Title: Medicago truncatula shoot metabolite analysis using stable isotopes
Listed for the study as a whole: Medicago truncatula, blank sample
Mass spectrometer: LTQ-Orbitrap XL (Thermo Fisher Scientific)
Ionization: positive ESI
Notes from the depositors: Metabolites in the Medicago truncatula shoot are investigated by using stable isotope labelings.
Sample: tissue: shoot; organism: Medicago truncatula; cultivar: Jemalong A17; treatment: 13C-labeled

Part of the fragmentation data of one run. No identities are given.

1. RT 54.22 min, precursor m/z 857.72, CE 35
349.42 / 655, 350.42 / 1334, 351.41 / 2052, 352.43 / 1999, 353.40 / 2104, 354.40 / 1389, 355.40 / 859, 549.51 / 518,
550.66 / 787, 568.65 / 740, 570.70 / 639, 625.14 / 839, 625.77 / 1402, 626.66 / 2961, 627.67 / 2064, 628.65 / 862,
643.02 / 579, 643.72 / 5556, 644.66 / 9999, 645.64 / 7812, 646.67 / 3110, 647.63 / 997

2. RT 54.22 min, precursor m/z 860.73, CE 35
276.53 / 478, 351.39 / 931, 352.40 / 1941, 353.42 / 2102, 354.40 / 1925, 355.33 / 1683, 356.47 / 599, 534.77 / 414,
551.62 / 573, 552.66 / 554, 553.75 / 543, 570.67 / 441, 572.64 / 434, 628.60 / 1774, 629.60 / 2810, 630.63 / 1155,
646.54 / 8183, 647.67 / 9999, 648.69 / 4101

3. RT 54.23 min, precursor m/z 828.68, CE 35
535.50 / 455, 536.47 / 2250, 537.47 / 5288, 538.47 / 7709, 539.47 / 9999, 540.48 / 9433, 541.56 / 4426, 542.58 / 1882,
543.47 / 747, 645.83 / 604, 812.58 / 566

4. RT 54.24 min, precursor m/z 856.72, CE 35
350.46 / 1076, 351.46 / 1975, 352.40 / 2593, 353.33 / 3142, 354.37 / 2091, 355.50 / 1315, 550.67 / 691, 551.64 / 520,
552.60 / 657, 557.65 / 589, 569.69 / 585, 625.61 / 1114, 626.67 / 2151, 627.59 / 2614, 628.66 / 2178, 629.63 / 1078,
643.63 / 3567, 644.62 / 8461, 645.64 / 9999, 646.64 / 7904, 647.62 / 3288, 648.65 / 840

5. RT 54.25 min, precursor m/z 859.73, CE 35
350.43 / 601, 351.39 / 1215, 352.43 / 1927, 353.40 / 1831, 354.44 / 1827, 355.39 / 1138, 356.38 / 685, 513.50 / 417,
551.69 / 485, 552.68 / 703, 569.72 / 459, 627.66 / 2220, 628.66 / 2275, 629.65 / 1484, 630.73 / 425, 645.61 / 7070,
646.64 / 9999, 647.68 / 4660, 648.58 / 959

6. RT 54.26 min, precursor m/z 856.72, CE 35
349.38 / 834, 350.41 / 1146, 351.46 / 1754, 352.41 / 3066, 353.42 / 2514, 354.47 / 1036, 355.56 / 1274, 549.98 / 584,
550.79 / 528, 569.60 / 781, 625.64 / 1772, 626.65 / 3593, 627.63 / 2442, 628.71 / 947, 642.79 / 505, 643.78 / 7348,
644.71 / 9145, 645.64 / 9999, 646.74 / 3933, 647.86 / 939, 688.77 / 569, 689.70 / 492

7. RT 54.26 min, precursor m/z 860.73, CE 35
350.39 / 587, 351.37 / 895, 352.33 / 1659, 353.38 / 2220, 354.41 / 2066, 355.40 / 1136, 356.55 / 912, 552.58 / 621,
553.64 / 468, 570.66 / 440, 628.62 / 2494, 629.66 / 2702, 630.67 / 736, 646.62 / 8398, 647.66 / 9999, 648.68 / 3574,
649.65 / 867

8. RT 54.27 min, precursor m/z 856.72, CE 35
348.55 / 677, 349.52 / 1028, 350.39 / 1467, 351.40 / 2876, 352.42 / 2152, 353.46 / 2054, 354.49 / 1147, 530.72 / 570,
548.69 / 908, 549.68 / 1017, 550.57 / 985, 624.68 / 2209, 625.70 / 3940, 626.61 / 2968, 627.73 / 2024, 642.79 / 6259,
643.70 / 9999, 644.66 / 9779, 645.62 / 4419, 646.70 / 1218, 687.93 / 988, 688.68 / 661

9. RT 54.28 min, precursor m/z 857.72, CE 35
350.39 / 752, 351.39 / 1307, 352.40 / 2622, 353.35 / 2820, 354.38 / 2499, 355.45 / 1722, 356.44 / 779, 551.66 / 914,
552.57 / 660, 553.64 / 565, 571.65 / 500, 626.61 / 1093, 627.60 / 2115, 628.60 / 2600, 629.69 / 2044, 630.79 / 726,
644.66 / 3659, 645.71 / 9306, 646.64 / 9999, 647.68 / 5922, 648.66 / 2802, 649.75 / 731

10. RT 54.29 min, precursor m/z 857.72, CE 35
350.43 / 848, 351.39 / 1428, 352.41 / 2588, 353.41 / 2297, 354.44 / 1700, 355.42 / 705, 550.55 / 601, 551.62 / 704,
552.72 / 474, 626.53 / 1459, 627.63 / 3108, 628.64 / 2257, 629.67 / 611, 644.65 / 6884, 645.68 / 9999, 646.61 / 7045,
647.63 / 2212, 648.75 / 549

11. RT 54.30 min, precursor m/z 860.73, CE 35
350.45 / 666, 351.40 / 707, 352.40 / 1980, 353.41 / 2885, 354.46 / 2130, 355.40 / 1307, 356.39 / 719, 529.39 / 411,
551.74 / 613, 552.60 / 1187, 553.65 / 638, 570.64 / 593, 628.63 / 3081, 629.71 / 2815, 630.74 / 1516, 645.98 / 905,
646.68 / 8671, 647.66 / 9999, 648.62 / 5151, 649.73 / 792

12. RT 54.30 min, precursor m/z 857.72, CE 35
349.49 / 684, 350.44 / 1323, 351.51 / 2585, 352.54 / 3132, 353.40 / 1863, 354.41 / 1559, 355.39 / 1237, 549.71 / 586,
550.80 / 608, 551.74 / 583, 569.63 / 491, 625.68 / 2035, 626.67 / 3542, 627.65 / 2502, 628.62 / 753, 643.04 / 951,
643.86 / 6933, 644.67 / 9999, 645.64 / 9013, 646.61 / 2522, 647.63 / 846, 689.72 / 701

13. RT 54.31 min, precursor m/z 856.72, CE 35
348.43 / 437, 349.43 / 749, 350.39 / 1797, 351.40 / 1567, 352.41 / 2433, 353.42 / 1972, 354.41 / 1407, 548.57 / 451,
549.67 / 787, 567.62 / 577, 568.72 / 420, 624.60 / 1214, 625.64 / 2505, 626.64 / 2697, 627.71 / 1566, 642.60 / 4914,
643.70 / 9999, 644.62 / 7094, 645.70 / 3889, 646.79 / 773, 688.60 / 1182

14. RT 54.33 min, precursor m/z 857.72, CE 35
350.38 / 762, 351.40 / 1618, 352.41 / 2048, 353.40 / 2632, 354.40 / 2488, 355.38 / 1246, 356.50 / 754, 533.66 / 438,
551.71 / 790, 552.82 / 709, 553.77 / 480, 570.57 / 593, 626.78 / 1372, 627.79 / 2732, 628.69 / 2424, 629.66 / 1993,
630.70 / 621, 644.62 / 4170, 645.65 / 8920, 646.63 / 9999, 647.68 / 7236, 648.73 / 2373

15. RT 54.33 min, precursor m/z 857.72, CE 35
350.48 / 1124, 351.44 / 1415, 352.43 / 2778, 353.48 / 1686, 354.44 / 1540, 355.42 / 836, 356.55 / 440, 550.58 / 507,
552.57 / 537, 569.70 / 419, 626.62 / 1533, 627.68 / 3396, 628.61 / 1709, 629.63 / 615, 644.64 / 6337, 645.63 / 9999,
646.66 / 6572, 647.66 / 1805, 648.84 / 468, 690.65 / 435

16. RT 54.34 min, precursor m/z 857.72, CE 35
334.42 / 543, 348.47 / 487, 349.38 / 769, 350.33 / 1125, 351.37 / 2020, 352.37 / 2795, 353.45 / 2107, 354.49 / 1354,
355.42 / 795, 513.65 / 481, 531.71 / 503, 549.64 / 875, 550.59 / 756, 625.54 / 1629, 626.65 / 2212, 627.62 / 2386,
628.67 / 998, 643.54 / 6269, 644.63 / 9999, 645.71 / 8271, 646.65 / 2739, 689.87 / 749

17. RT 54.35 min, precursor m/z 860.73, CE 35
351.56 / 647, 352.37 / 1279, 353.39 / 2408, 354.40 / 2300, 355.45 / 1560, 356.52 / 934, 551.62 / 433, 552.65 / 986,
553.65 / 439, 571.64 / 636, 572.54 / 579, 628.63 / 2534, 629.68 / 3161, 630.71 / 1020, 646.64 / 8803, 647.67 / 9999,
648.69 / 4931, 649.78 / 579

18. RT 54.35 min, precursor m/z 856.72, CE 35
348.41 / 649, 349.45 / 899, 350.45 / 1354, 351.44 / 1422, 352.42 / 2420, 353.44 / 1886, 354.49 / 1426, 355.51 / 617,
548.78 / 648, 550.61 / 723, 623.96 / 456, 624.77 / 1171, 625.60 / 2761, 626.69 / 1620, 627.64 / 1271, 642.66 / 4128,
643.65 / 9999, 644.69 / 9355, 645.69 / 3486, 646.67 / 944, 688.62 / 1029, 689.79 / 795

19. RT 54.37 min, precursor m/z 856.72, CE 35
350.47 / 788, 351.42 / 1911, 352.48 / 2254, 353.45 / 1766, 354.43 / 1924, 355.42 / 936, 356.37 / 680, 513.64 / 558,
550.64 / 795, 551.59 / 729, 625.63 / 786, 626.63 / 1927, 627.61 / 2470, 628.55 / 2420, 629.54 / 816, 643.12 / 885,
643.86 / 3391, 644.71 / 6855, 645.67 / 9999, 646.64 / 8295, 647.71 / 3506, 648.68 / 884

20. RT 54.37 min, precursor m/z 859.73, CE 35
351.44 / 920, 352.43 / 1799, 353.41 / 1938, 354.40 / 1648, 355.36 / 829, 356.42 / 637, 551.62 / 679, 552.59 / 556,
569.70 / 442, 627.60 / 1638, 628.62 / 2744, 629.60 / 1395, 644.85 / 617, 645.61 / 6030, 646.62 / 9999, 647.63 / 5097,
648.67 / 1433

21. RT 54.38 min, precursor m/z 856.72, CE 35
348.43 / 443, 349.38 / 428, 350.54 / 1223, 351.40 / 1583, 352.44 / 2317, 353.39 / 1946, 354.43 / 1111, 355.51 / 643,
529.43 / 440, 549.58 / 599, 550.63 / 708, 552.73 / 453, 625.58 / 1378, 626.60 / 2428, 627.62 / 2074, 628.65 / 967,
643.67 / 5424, 644.72 / 9999, 645.75 / 6635, 646.64 / 2763, 647.68 / 742, 689.73 / 572

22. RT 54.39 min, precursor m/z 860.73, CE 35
351.49 / 782, 352.43 / 1457, 353.35 / 1737, 354.44 / 2340, 355.44 / 1078, 356.54 / 704, 551.77 / 699, 552.67 / 676,
553.78 / 503, 569.54 / 432, 570.63 / 484, 571.63 / 637, 572.79 / 733, 628.57 / 2541, 629.65 / 3269, 630.61 / 1252,
646.67 / 8510, 647.71 / 9999, 648.65 / 4294, 649.64 / 815

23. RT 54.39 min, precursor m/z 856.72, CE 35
276.38 / 577, 348.58 / 595, 349.50 / 986, 350.43 / 1426, 351.40 / 1965, 352.40 / 2680, 353.49 / 1566, 354.45 / 1350,
355.42 / 926, 531.57 / 609, 548.67 / 534, 549.74 / 862, 624.60 / 997, 625.69 / 2907, 626.68 / 2068, 627.65 / 1149,
642.63 / 5732, 643.72 / 9555, 644.62 / 9999, 645.67 / 3571, 646.60 / 583, 688.63 / 875

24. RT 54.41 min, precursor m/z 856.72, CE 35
349.47 / 582, 350.39 / 1313, 351.43 / 1787, 352.40 / 3054, 353.48 / 3015, 354.39 / 2442, 355.42 / 1427, 550.64 / 667,
551.73 / 754, 552.58 / 782, 569.51 / 587, 625.67 / 1229, 626.66 / 2369, 627.79 / 2949, 628.69 / 2392, 629.76 / 1090,
643.61 / 4084, 644.69 / 9135, 645.65 / 9818, 646.59 / 9999, 647.65 / 3791, 648.74 / 1162

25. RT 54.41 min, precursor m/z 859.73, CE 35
350.53 / 757, 351.44 / 1182, 352.40 / 2157, 353.40 / 2042, 354.41 / 2090, 355.38 / 1145, 356.41 / 471, 514.42 / 417,
550.79 / 642, 551.74 / 719, 552.61 / 724, 627.55 / 2066, 628.65 / 3056, 629.71 / 1577, 630.66 / 571, 645.00 / 779,
645.66 / 6249, 646.62 / 9999, 647.65 / 5053, 648.65 / 1490

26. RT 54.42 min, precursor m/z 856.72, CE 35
349.33 / 937, 350.40 / 1484, 351.42 / 2016, 352.48 / 2780, 353.44 / 1749, 354.46 / 1135, 355.42 / 644, 549.48 / 502,
550.69 / 691, 551.60 / 647, 567.70 / 471, 569.72 / 450, 570.65 / 546, 625.58 / 1244, 626.69 / 2756, 627.63 / 2352,
628.67 / 707, 642.91 / 561, 643.75 / 4343, 644.67 / 9999, 645.62 / 8227, 646.66 / 2412

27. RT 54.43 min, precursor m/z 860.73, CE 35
351.38 / 646, 352.44 / 1911, 353.36 / 2002, 354.39 / 2204, 355.43 / 1341, 356.49 / 550, 551.66 / 525, 552.73 / 696,
553.61 / 732, 571.70 / 568, 572.79 / 467, 628.55 / 2522, 629.66 / 3232, 630.71 / 1965, 645.86 / 917, 646.64 / 8158,
647.66 / 9999, 648.63 / 5053, 649.59 / 925

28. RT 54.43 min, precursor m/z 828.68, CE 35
535.41 / 1065, 536.67 / 2239, 537.53 / 5029, 538.48 / 7338, 539.46 / 9999, 540.49 / 7226, 541.49 / 4582, 542.52 / 1900,
543.48 / 610

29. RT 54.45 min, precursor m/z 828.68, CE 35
352.42 / 469, 353.34 / 541, 536.53 / 402, 537.61 / 729, 538.51 / 918, 539.42 / 1193, 540.41 / 1167, 541.47 / 864,
542.62 / 435, 626.46 / 807, 627.65 / 1186, 628.70 / 749, 643.74 / 1080, 644.65 / 5912, 645.67 / 9999, 646.64 / 6987,
647.62 / 2214, 648.66 / 410, 794.63 / 687

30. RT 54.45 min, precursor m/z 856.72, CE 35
349.53 / 469, 350.48 / 1028, 351.43 / 1369, 352.41 / 2368, 353.40 / 1863, 354.36 / 1938, 355.36 / 912, 533.50 / 415,
550.65 / 844, 551.61 / 675, 569.65 / 475, 571.53 / 471, 626.61 / 1891, 627.60 / 3481, 628.61 / 1643, 629.54 / 641,
644.01 / 688, 644.72 / 5449, 645.67 / 9999, 646.64 / 7870, 647.58 / 1766, 648.76 / 429

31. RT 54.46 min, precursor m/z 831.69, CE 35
536.52 / 1100, 537.42 / 3012, 538.49 / 6288, 539.43 / 7655, 540.48 / 9999, 541.52 / 6933, 542.53 / 2663, 543.55 / 1027

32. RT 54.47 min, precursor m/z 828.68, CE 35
534.54 / 639, 535.48 / 1792, 536.48 / 3855, 537.50 / 6957, 538.45 / 9691, 539.50 / 9999, 540.53 / 7231, 541.44 / 3506,
542.50 / 2191, 543.46 / 691

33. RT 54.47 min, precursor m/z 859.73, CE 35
277.40 / 405, 334.65 / 436, 350.46 / 546, 351.33 / 1317, 352.34 / 1905, 353.37 / 2405, 354.48 / 2040, 355.54 / 911,
356.53 / 757, 529.60 / 429, 550.95 / 489, 551.78 / 751, 552.67 / 680, 627.52 / 2069, 628.57 / 3911, 629.71 / 1996,
630.75 / 549, 645.68 / 6347, 646.65 / 9999, 647.70 / 6620, 648.75 / 1534

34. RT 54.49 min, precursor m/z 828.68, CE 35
351.36 / 404, 352.37 / 535, 353.49 / 609, 354.49 / 414, 536.60 / 562, 537.61 / 1007, 538.50 / 1311, 539.46 / 1839,
540.51 / 1640, 541.46 / 1081, 542.56 / 445, 626.92 / 908, 627.76 / 992, 628.69 / 865, 643.80 / 2201, 644.79 / 8578,
645.69 / 9999, 646.64 / 7519, 647.67 / 2049, 794.54 / 801, 795.64 / 522

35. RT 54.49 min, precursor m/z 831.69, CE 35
536.64 / 859, 537.64 / 3115, 538.53 / 6811, 539.47 / 9662, 540.43 / 9999, 541.48 / 7665, 542.45 / 4506, 543.42 / 1671

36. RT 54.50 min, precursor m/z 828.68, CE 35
535.48 / 901, 536.52 / 4482, 537.49 / 6274, 538.42 / 9130, 539.46 / 9999, 540.46 / 5937, 541.45 / 3432, 542.49 / 1527,
543.55 / 763, 645.15 / 425

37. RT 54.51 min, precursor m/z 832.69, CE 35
536.46 / 460, 537.53 / 1465, 538.60 / 4668, 539.55 / 7436, 540.48 / 9999, 541.43 / 8232, 542.44 / 5073, 543.50 / 1781,
544.57 / 515

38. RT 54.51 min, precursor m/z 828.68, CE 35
533.53 / 561, 534.52 / 2359, 535.68 / 5556, 536.60 / 6913, 537.51 / 9726, 538.52 / 9999, 539.52 / 9442, 540.53 / 7446,
541.55 / 3796, 542.49 / 1548, 543.57 / 1621, 544.51 / 457, 765.56 / 774, 793.49 / 416, 810.99 / 1611

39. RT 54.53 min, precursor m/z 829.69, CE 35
352.41 / 541, 353.39 / 609, 537.51 / 738, 538.50 / 1249, 539.46 / 2250, 540.52 / 2408, 541.51 / 1659, 542.49 / 1160,
543.52 / 413, 627.69 / 790, 628.63 / 1498, 629.62 / 816, 644.94 / 1886, 645.79 / 7372, 646.68 / 9999, 647.67 / 6088,
648.69 / 1564, 795.52 / 801, 796.60 / 531

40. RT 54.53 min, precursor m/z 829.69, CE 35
535.49 / 793, 536.50 / 1597, 537.45 / 5976, 538.45 / 8227, 539.46 / 9999, 540.47 / 8178, 541.40 / 5312, 542.47 / 2788,
543.58 / 868, 544.49 / 501

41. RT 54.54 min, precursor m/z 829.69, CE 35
534.47 / 595, 535.47 / 2245, 536.43 / 3283, 537.48 / 7553, 538.50 / 9999, 539.49 / 9965, 540.48 / 7841, 541.54 / 3435,
542.53 / 2176, 543.54 / 653

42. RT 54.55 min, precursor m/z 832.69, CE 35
537.55 / 2168, 538.48 / 3972, 539.49 / 8495, 540.48 / 9999, 541.47 / 7416, 542.44 / 5185, 543.51 / 1852, 544.50 / 489

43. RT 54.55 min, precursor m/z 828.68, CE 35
400.22 / 416, 533.60 / 684, 534.50 / 2270, 535.43 / 3916, 536.43 / 7446, 537.43 / 9652, 538.46 / 9999, 539.48 / 8442,
540.50 / 7485, 541.45 / 3772, 542.47 / 1620, 543.62 / 1614, 544.50 / 821, 598.66 / 438, 615.39 / 513

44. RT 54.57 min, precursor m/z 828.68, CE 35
351.40 / 514, 352.42 / 467, 353.45 / 579, 354.41 / 427, 536.51 / 487, 537.48 / 1102, 538.51 / 1445, 539.52 / 1792,
540.49 / 1503, 541.48 / 1286, 542.43 / 565, 626.65 / 881, 627.65 / 1359, 628.62 / 766, 643.74 / 2068, 644.67 / 5458,
645.62 / 9999, 646.61 / 6601, 647.62 / 1866, 794.49 / 806, 795.45 / 571

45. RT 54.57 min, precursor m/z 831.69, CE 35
536.49 / 1266, 537.52 / 3911, 538.51 / 6508, 539.54 / 9999, 540.44 / 8959, 541.42 / 6684, 542.48 / 3364, 543.58 / 1413

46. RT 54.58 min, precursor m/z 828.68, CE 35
534.42 / 598, 535.65 / 2140, 536.53 / 4606, 537.46 / 6288, 538.40 / 9999, 539.46 / 9862, 540.46 / 7236, 541.49 / 4646,
542.52 / 1811, 543.53 / 1983, 662.60 / 407, 811.70 / 633

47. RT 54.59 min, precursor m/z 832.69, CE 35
536.57 / 524, 537.59 / 2450, 538.65 / 4824, 539.51 / 8139, 540.44 / 9999, 541.49 / 8520, 542.51 / 4470, 543.49 / 1771

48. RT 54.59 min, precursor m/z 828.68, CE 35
530.67 / 596, 533.78 / 955, 534.56 / 1269, 535.54 / 3200, 536.51 / 7206, 537.52 / 8178, 538.49 / 9999, 539.54 / 6650,
540.59 / 4604, 541.37 / 4455, 542.47 / 760, 543.47 / 546, 550.53 / 724, 644.43 / 534, 765.35 / 403, 810.83 / 440

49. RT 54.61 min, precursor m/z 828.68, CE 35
351.53 / 452, 352.50 / 440, 354.38 / 548, 355.43 / 420, 536.48 / 757, 537.46 / 992, 538.47 / 1863, 539.43 / 2291,
540.52 / 2457, 541.50 / 1277, 542.43 / 638, 626.74 / 617, 627.64 / 1271, 628.69 / 806, 643.71 / 1887, 644.67 / 7040,
645.63 / 9999, 646.61 / 6152, 647.67 / 2451, 648.82 / 435, 794.58 / 754, 795.63 / 626

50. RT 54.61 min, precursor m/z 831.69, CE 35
536.57 / 1412, 537.56 / 3510, 538.46 / 6181, 539.45 / 8739, 540.48 / 9999, 541.50 / 4858, 542.46 / 2946, 543.48 / 720

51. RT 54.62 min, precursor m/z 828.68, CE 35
533.35 / 429, 534.58 / 635, 535.52 / 2440, 536.51 / 4465, 537.46 / 8700, 538.51 / 9301, 539.46 / 9999, 540.49 / 7265,
541.48 / 3974, 542.57 / 3254, 601.37 / 439

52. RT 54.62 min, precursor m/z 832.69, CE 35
537.46 / 1921, 538.53 / 4724, 539.49 / 8300, 540.48 / 9999, 541.44 / 7719, 542.40 / 4956, 543.47 / 1994, 544.56 / 423

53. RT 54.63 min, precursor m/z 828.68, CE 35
533.49 / 561, 534.47 / 1586, 535.47 / 3967, 536.53 / 5512, 537.49 / 7294, 538.49 / 9999, 539.47 / 6684, 540.43 / 6132,
541.42 / 3122, 542.50 / 2250, 543.57 / 814, 544.70 / 426, 662.87 / 449, 765.37 / 784, 769.00 / 410, 784.99 / 491,
810.38 / 1189

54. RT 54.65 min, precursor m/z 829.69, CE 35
352.43 / 516, 353.41 / 556, 537.63 / 1185, 538.63 / 2076, 539.52 / 3603, 540.47 / 3200, 541.49 / 2558, 542.47 / 1387,
543.55 / 566, 627.61 / 680, 628.67 / 1307, 629.70 / 739, 644.67 / 1454, 645.65 / 6493, 646.64 / 9999, 647.62 / 5478,
648.61 / 1809, 795.53 / 691

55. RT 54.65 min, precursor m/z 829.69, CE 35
534.80 / 526, 535.65 / 487, 536.57 / 2448, 537.50 / 5473, 538.41 / 8271, 539.42 / 9999, 540.43 / 8222, 541.49 / 5410,
542.55 / 3100, 543.59 / 626, 645.92 / 474

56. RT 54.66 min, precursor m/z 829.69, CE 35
534.73 / 1416, 535.43 / 1749, 536.58 / 4475, 537.52 / 6640, 538.54 / 9999, 539.50 / 8539, 540.46 / 7114, 541.47 / 3859,
542.44 / 2159, 543.46 / 477, 645.49 / 472, 646.61 / 693, 811.83 / 642

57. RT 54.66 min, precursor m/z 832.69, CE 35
536.40 / 427, 537.54 / 2087, 538.50 / 4350, 539.48 / 8725, 540.47 / 9999, 541.44 / 8027, 542.48 / 4074, 543.49 / 1922

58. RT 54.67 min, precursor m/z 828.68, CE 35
309.38 / 429, 533.54 / 900, 534.49 / 1628, 535.59 / 3696, 536.56 / 7431, 537.51 / 9999, 538.46 / 9652, 539.48 / 9994,
540.46 / 6547, 541.46 / 3740, 542.58 / 2815, 543.62 / 992, 544.58 / 493, 643.78 / 437, 765.77 / 625, 810.65 / 1313

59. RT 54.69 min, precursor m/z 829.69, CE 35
351.43 / 429, 352.46 / 434, 353.36 / 586, 354.39 / 464, 536.49 / 406, 537.48 / 1073, 538.50 / 2296, 539.57 / 3632,
540.53 / 3354, 541.47 / 2480, 542.42 / 1520, 543.48 / 660, 627.68 / 931, 628.66 / 1231, 629.64 / 716, 644.78 / 1826,
645.68 / 6166, 646.68 / 9999, 647.67 / 6127, 648.63 / 1473, 795.58 / 815, 796.53 / 452

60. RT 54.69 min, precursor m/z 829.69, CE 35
535.41 / 931, 536.42 / 1836, 537.42 / 4328, 538.41 / 8798, 539.49 / 9999, 540.44 / 8022, 541.57 / 4951, 542.48 / 2411,
543.55 / 1024, 645.60 / 732, 646.64 / 420
